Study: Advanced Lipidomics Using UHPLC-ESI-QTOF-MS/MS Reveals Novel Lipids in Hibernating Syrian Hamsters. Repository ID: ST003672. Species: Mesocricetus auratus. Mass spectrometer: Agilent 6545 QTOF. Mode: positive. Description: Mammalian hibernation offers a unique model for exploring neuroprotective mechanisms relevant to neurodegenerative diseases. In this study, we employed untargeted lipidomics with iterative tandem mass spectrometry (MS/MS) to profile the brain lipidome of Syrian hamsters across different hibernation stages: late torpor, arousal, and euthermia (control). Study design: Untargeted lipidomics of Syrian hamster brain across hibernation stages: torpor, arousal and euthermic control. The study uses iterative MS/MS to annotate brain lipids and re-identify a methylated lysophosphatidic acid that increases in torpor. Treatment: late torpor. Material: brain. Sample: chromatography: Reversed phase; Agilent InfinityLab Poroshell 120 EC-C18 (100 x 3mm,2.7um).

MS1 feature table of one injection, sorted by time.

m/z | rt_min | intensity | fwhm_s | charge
678.398 | 2.37 | 3.1e3 | 6 | -
508.339 | 2.37 | 9.4e2 | 4 | -
390.297 | 2.37 | 9.1e2 | 13 | -
469.392 | 2.37 | 8.4e2 | 15 | -
748.438 | 2.37 | 7.4e2 | 22 | -
426.369 | 2.38 | 4.2e3 | 8 | 1
447.248 | 2.38 | 4.1e3 | 4 | -
567.331 | 2.38 | 3.9e3 | 5 | 1
692.412 | 2.38 | 2.6e3 | 7 | 1
313.274 | 2.38 | 2.1e3 | 6 | -
564.331 | 2.38 | 1.8e3 | 5 | -
522.319 | 2.38 | 1.3e3 | 5 | -
469.230 | 2.38 | 1.2e3 | 4 | -
589.311 | 2.38 | 1.1e3 | 5 | -
554.344 | 2.38 | 8.9e2 | 4 | -
842.433 | 2.38 | 8.8e2 | 9 | -
196.181 | 2.38 | 8.3e2 | 38 | -
722.424 | 2.38 | 8.0e2 | 9 | -
554.393 | 2.40 | 4.7e3 | 5 | 1
417.286 | 2.40 | 4.6e3 | 7 | 1
578.345 | 2.40 | 2.5e3 | 6 | 1
676.384 | 2.40 | 1.7e3 | 8 | 1
439.268 | 2.40 | 1.6e3 | 7 | -
634.372 | 2.40 | 1.5e3 | 6 | 1
600.326 | 2.40 | 1.3e3 | 4 | -
736.439 | 2.40 | 1.1e3 | 10 | 1
649.389 | 2.40 | 7.8e2 | 13 | -
354.300 | 2.40 | 7.8e2 | 5 | -
698.422 | 2.42 | 2.8e3 | 6 | 1
339.290 | 2.42 | 2.8e3 | 6 | -
451.282 | 2.42 | 2.1e3 | 4 | -
477.403 | 2.42 | 1.5e3 | 4 | -
419.352 | 2.42 | 1.5e3 | 4 | -
459.378 | 2.42 | 1.4e3 | 5 | -
367.335 | 2.42 | 8.5e2 | 8 | -
469.329 | 2.42 | 8.3e2 | 4 | -
682.394 | 2.42 | 7.9e2 | 9 | -
712.438 | 2.43 | 3.5e3 | 6 | 1
636.351 | 2.43 | 3.3e3 | 5 | 1
636.389 | 2.43 | 2.3e3 | 11 | -
701.414 | 2.43 | 1.4e3 | 5 | -
734.426 | 2.43 | 9.2e2 | 17 | -
465.329 | 2.43 | 8.8e2 | 9 | -
411.357 | 2.43 | 8.6e2 | 9 | -
720.407 | 2.43 | 8.2e2 | 5 | -
740.400 | 2.43 | 7.7e2 | 4 | -
371.163 | 2.43 | 7.5e2 | 58 | -
658.333 | 2.43 | 7.3e2 | 4 | -
607.373 | 2.45 | 2.7e3 | 12 | -
732.443 | 2.45 | 2.1e3 | 5 | -
710.423 | 2.45 | 1.5e3 | 9 | 1
593.356 | 2.45 | 1.4e3 | 7 | -
674.402 | 2.45 | 1.2e3 | 11 | -
696.408 | 2.45 | 1.0e3 | 20 | -
662.403 | 2.45 | 9.6e2 | 14 | -
740.465 | 2.45 | 7.8e2 | 12 | -
738.384 | 2.45 | 7.6e2 | 11 | -
680.413 | 2.47 | 4.0e3 | 7 | 1
411.321 | 2.47 | 3.2e3 | 18 | 1
469.374 | 2.47 | 1.4e3 | 10 | -
452.280 | 2.47 | 1.1e3 | 6 | -
694.429 | 2.48 | 2.8e3 | 7 | 1
650.401 | 2.48 | 2.1e3 | 14 | 1
475.388 | 2.48 | 2.0e3 | 5 | 1
650.366 | 2.48 | 1.9e3 | 8 | 1
417.336 | 2.48 | 1.8e3 | 6 | -
638.401 | 2.48 | 1.3e3 | 11 | -
512.374 | 2.48 | 1.2e3 | 4 | -
706.461 | 2.48 | 9.8e2 | 12 | -
654.396 | 2.48 | 9.7e2 | 8 | -
238.093 | 2.48 | 9.4e2 | 134 | -
639.399 | 2.50 | 2.7e3 | 5 | 1
668.412 | 2.50 | 1.1e3 | 10 | -
352.297 | 2.50 | 1.1e3 | 4 | -
876.520 | 2.50 | 1.0e3 | 7 | -
385.345 | 2.50 | 7.4e2 | 14 | -
591.404 | 2.52 | 3.5e3 | 5 | 1
476.274 | 2.52 | 2.9e3 | 5 | 1
454.357 | 2.52 | 2.9e3 | 4 | -
298.274 | 2.52 | 2.7e3 | 6 | -
396.310 | 2.52 | 2.5e3 | 5 | -
568.361 | 2.52 | 1.9e3 | 6 | -
498.257 | 2.52 | 1.1e3 | 4 | -
702.535 | 2.52 | 7.8e2 | 46 | -
491.383 | 2.53 | 5.1e3 | 5 | 1
421.271 | 2.53 | 5.0e3 | 5 | -
300.289 | 2.53 | 4.6e3 | 7 | 1
433.330 | 2.53 | 4.1e3 | 6 | 1
342.336 | 2.53 | 2.8e3 | 6 | 1
666.432 | 2.53 | 2.6e3 | 7 | 1
282.279 | 2.53 | 2.1e3 | 6 | -
473.264 | 2.53 | 2.0e3 | 5 | -
378.312 | 2.53 | 1.8e3 | 10 | -
399.357 | 2.53 | 1.6e3 | 6 | -
533.349 | 2.53 | 1.6e3 | 4 | 1
634.371 | 2.53 | 1.5e3 | 6 | 1
624.420 | 2.53 | 1.3e3 | 7 | -
487.387 | 2.53 | 1.1e3 | 5 | -
477.357 | 2.53 | 1.1e3 | 10 | -
453.285 | 2.53 | 9.1e2 | 6 | -
